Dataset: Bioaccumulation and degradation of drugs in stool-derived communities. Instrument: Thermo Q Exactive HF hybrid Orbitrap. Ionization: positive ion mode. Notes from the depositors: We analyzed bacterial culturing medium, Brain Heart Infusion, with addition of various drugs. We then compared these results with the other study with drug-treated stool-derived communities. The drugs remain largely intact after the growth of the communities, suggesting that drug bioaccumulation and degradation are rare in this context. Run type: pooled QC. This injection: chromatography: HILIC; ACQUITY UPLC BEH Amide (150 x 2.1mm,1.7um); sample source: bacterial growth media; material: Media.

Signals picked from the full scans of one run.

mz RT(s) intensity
158.0925 177 3.2e6
457.2771 177 2.0e6
675.2831 177 1.7e6
400.2306 177 1.7e6
336.1402 177 1.5e6
175.7700 177 1.1e6
174.4714 177 1.0e6
574.8060 177 8.5e5
181.1565 177 7.9e5
272.1901 177 7.5e5
517.2731 177 7.4e5
427.2301 177 7.3e5
114.1028 177 7.3e5
388.2303 177 6.8e5
263.0875 177 2.1e6
252.1343 177 1.3e6
174.1350 177 1.3e6
112.0872 177 1.0e6
582.8037 177 8.5e5
241.1295 177 7.7e5
102.0917 177 5.6e5
475.2877 177 5.1e5
108.0559 177 4.6e5
460.2516 177 3.9e5
372.2243 178 2.8e6
138.1366 178 2.8e6
360.2241 178 1.6e6
322.7082 178 1.2e6
315.2027 178 1.1e6
92.1314 178 8.3e5
438.7362 178 7.5e5
329.1936 178 6.4e5
258.1870 178 4.8e5
533.2935 178 4.4e5
154.1569 178 4.2e5
490.2148 178 3.9e6
247.6579 178 3.2e6
293.2183 178 3.1e6
577.2466 178 2.1e6
317.1933 178 1.9e6
313.1872 178 1.5e6
669.3520 178 1.5e6
112.0758 178 1.2e6
611.3044 178 1.0e6
101.1076 178 1.0e6
191.0663 178 9.3e5
131.0835 178 8.7e5
398.2399 178 7.3e5
301.1872 178 6.4e5
418.2421 178 5.7e5
146.1290 178 5.1e5
115.0868 178 5.3e6
430.2410 178 4.9e6
396.2367 178 3.9e6
257.2336 178 3.2e6
494.3087 178 2.9e6
70.0657 178 1.3e6
147.6138 178 1.3e6
146.6144 178 1.2e6
431.2610 178 7.6e5
113.0712 178 7.2e5
609.3000 178 6.5e5
476.2713 178 5.8e5
220.0930 178 5.8e5
298.1819 178 5.1e5
61.5384 178 4.9e5
446.2426 178 4.5e5
572.3402 178 3.9e5
289.1871 179 2.9e6
391.2011 179 2.1e6
257.1245 179 2.1e6
533.2749 179 1.3e6
231.6227 179 1.3e6
257.1791 179 9.3e5
558.3250 179 9.0e5
493.1778 179 7.5e5
402.2345 179 7.1e5
408.2341 179 6.4e5
99.0920 179 4.4e5
321.1405 179 3.3e6
391.1460 179 2.2e6
262.1035 179 1.7e6
285.1194 179 1.5e6
260.0531 179 1.3e6
347.2041 179 9.9e5
657.3285 179 9.2e5
64.0327 179 4.7e5
620.8419 179 4.5e5
90.0554 180 3.0e6
319.1978 180 2.5e6
375.1989 180 1.6e6
522.7639 180 1.5e6
314.1461 180 1.1e6
267.1566 180 8.1e5
249.0719 180 7.0e5
534.2518 180 7.0e5
219.1472 180 6.6e5
695.8426 180 5.8e5
239.6479 180 5.4e5
258.1744 180 4.7e5
331.1976 180 4.5e5
347.1929 180 3.6e6
266.1788 180 3.0e6
213.0983 180 2.6e6
219.1341 180 1.7e6
194.6497 180 1.6e6
222.6558 180 1.4e6
489.2670 180 1.2e6
416.2258 180 1.1e6
221.0769 180 1.1e6
578.7963 180 1.0e6
244.1715 180 1.0e6
226.0823 180 7.3e5
225.6449 180 6.8e5
418.2295 180 6.3e5
377.2152 180 6.3e5
376.1463 180 6.0e5
340.1980 180 5.4e5
406.1571 180 5.3e5
287.1482 180 4.5e5
355.1726 180 4.2e5
344.7217 180 4.1e5
457.7749 180 4.0e5
208.6527 180 3.8e6
251.1666 180 2.2e6
333.1884 180 2.1e6
318.1298 180 1.9e6
319.1613 180 1.9e6
388.2920 180 1.6e6
294.1482 180 1.5e6
416.2981 180 1.3e6
473.2725 180 1.2e6
662.3180 180 9.2e5
429.2462 180 7.2e5
349.2076 180 6.7e5
322.1544 180 6.5e5
287.2442 180 6.3e5
459.3293 180 4.8e5
588.2927 180 4.6e5
405.7451 180 4.4e5
445.3135 180 4.0e5
291.1743 180 3.9e5
507.2662 181 5.4e6
327.6824 181 4.8e6
377.1306 181 4.1e6
270.1198 181 3.2e6
649.8198 181 1.9e6
338.5131 181 1.9e6
361.1833 181 1.8e6
467.7411 181 1.7e6
277.1508 181 1.4e6
346.2087 181 1.3e6
163.1078 181 1.2e6
230.1682 181 1.0e6
523.7528 181 9.6e5
654.3578 181 8.6e5
405.2100 181 7.9e5
374.2151 181 7.7e5
323.2001 181 7.2e5
237.1758 181 6.8e5
233.1247 181 6.3e5
409.7349 181 6.3e5
349.2168 181 6.3e5
223.1607 181 5.9e5
434.2379 181 5.7e5
287.6728 181 5.1e5
258.6791 181 4.8e5
418.2048 181 4.6e5
459.2569 181 4.5e5
294.6892 181 4.4e5
342.1409 181 4.4e5
489.2251 181 3.8e5
387.7128 181 2.4e6
205.1185 181 1.4e6
551.2315 181 1.3e6
377.2034 181 1.0e6
332.1932 181 1.0e6
215.6481 181 9.7e5
376.2192 181 9.3e5
473.3448 181 9.2e5
213.2075 181 9.0e5
273.1737 181 8.2e5
526.7733 181 8.0e5
360.1990 181 7.6e5
618.3102 181 7.0e5
363.1991 181 6.4e5
244.1241 181 6.3e5
279.6772 181 6.2e5
525.3154 181 6.1e5
287.1772 181 5.6e5
803.3786 181 5.3e5
315.6880 181 5.2e5
287.6814 181 5.2e5
80.0500 181 4.5e5
448.2395 181 4.4e5
411.2466 181 4.2e5
408.2092 181 4.0e5
406.2183 181 4.0e5
397.2561 182 4.5e6
591.2942 182 4.1e6
289.1620 182 3.3e6
199.1317 182 1.9e6
201.6449 182 1.5e6
335.1927 182 1.3e6
271.1039 182 1.1e6
237.1636 182 1.0e6
383.2405 182 6.7e5
489.1153 182 6.1e5
307.2053 182 5.7e5
403.2313 182 4.0e5
298.6851 182 3.9e5
262.1400 182 4.7e6
290.1460 182 3.3e6
325.1477 182 1.2e6
404.2272 182 9.5e5
402.2827 182 6.9e5
414.2169 182 6.1e5
272.6822 182 4.7e5
286.6850 182 4.5e5
309.6945 182 3.9e5
404.2142 182 3.7e6
517.3349 182 2.8e6
362.2037 182 2.0e6
518.2656 182 1.9e6
374.2764 182 1.3e6
295.1503 182 1.2e6
380.2031 182 1.1e6
187.6418 182 9.1e5
252.1628 182 8.2e5
432.2201 182 7.9e5
391.1940 182 6.9e5
319.1726 182 5.9e5
366.2127 182 3.9e5
419.2131 182 3.7e5
266.1661 183 1.6e6
390.1986 183 1.4e6
363.1876 183 1.3e6
173.1342 183 1.2e6
238.1657 183 8.4e5
391.1820 183 6.8e5
623.2159 183 5.8e5
551.1950 183 5.7e5
410.2135 183 5.6e5
252.1693 183 5.6e5
476.7112 183 4.9e5
265.6744 183 4.9e5
251.6701 183 4.4e5
146.1652 183 4.4e5
294.6765 183 4.1e5
230.1557 183 4.1e5
291.1554 183 4.0e5
349.1721 183 2.1e6
377.1668 183 5.1e5
401.8955 183 4.7e5
401.2630 183 4.6e5
515.2634 183 4.1e5
518.2467 183 4.1e5
491.7882 184 1.8e6
259.6274 184 1.4e6
328.1945 184 9.1e5
200.6371 184 6.0e5
300.1977 184 5.9e5
420.7146 184 6.8e5
156.5927 184 5.3e5
587.3101 184 4.7e5
373.1778 184 4.3e5
151.0354 185 1.2e6
380.2172 185 8.0e5
142.5897 185 6.8e5
201.6324 185 4.8e5
187.6293 185 7.7e5
173.6263 185 4.1e5
284.1720 185 4.7e6
352.1176 185 8.3e5
202.6346 185 3.7e5
261.0373 185 3.7e5
166.1138 186 1.3e6
152.1107 186 9.4e5
346.2452 186 5.7e5
312.1781 186 5.3e5
477.7725 186 4.0e5
275.2080 186 3.4e6
303.2141 186 2.5e6
412.2306 186 4.8e5
376.2557 186 3.9e5
266.6583 187 1.2e6
532.3095 187 5.0e5
357.6937 188 7.8e5
118.0654 188 1.6e6
322.1749 188 4.4e5
426.2228 189 5.6e5
390.7045 190 1.1e6
118.0654 191 1.8e6
107.0706 191 8.1e5
81.0175 193 6.9e5
146.1653 194 4.5e6
84.0812 195 7.6e5
90.0554 196 3.8e6
203.2231 196 5.5e5
126.0551 196 3.8e5
86.0969 196 4.9e6
72.0813 196 2.0e6
74.0969 197 1.6e6
125.9864 197 9.5e5
167.0129 197 8.0e5
60.0450 198 1.3e6
118.0654 198 2.1e6
113.9639 200 4.2e5
214.0992 200 3.9e5
60.0449 200 1.2e6
74.0969 201 1.8e6
72.0814 202 1.7e6
95.0495 202 6.7e5
90.0554 202 3.4e6
86.0605 202 1.0e6
118.0654 203 2.3e6
141.9587 203 1.3e6
61.0402 203 9.5e5
214.1016 203 4.3e5
114.0916 204 1.3e6
159.9692 204 4.7e5
74.0969 204 1.7e6
72.0813 206 1.7e6
60.0450 206 1.2e6
86.0968 207 4.5e6
90.0554 207 4.1e6
60.0449 208 1.6e6
86.0605 208 8.8e5
118.0654 209 2.1e6
72.0813 209 1.9e6
74.0970 209 1.4e6
182.9852 209 2.8e6
90.0554 210 3.0e6
74.0969 211 1.4e6
102.1281 211 8.5e5
60.0451 212 1.2e6
118.0654 214 2.1e6
60.0450 215 1.5e6
74.0969 217 1.4e6
102.1281 217 1.0e6
100.0760 219 1.1e6
61.0402 220 1.3e6
118.0653 222 1.9e6
60.0449 222 1.8e6
84.0812 222 6.6e5
124.0871 223 9.2e5
100.0760 225 1.0e6
166.0974 225 5.0e5
102.1280 227 1.3e6
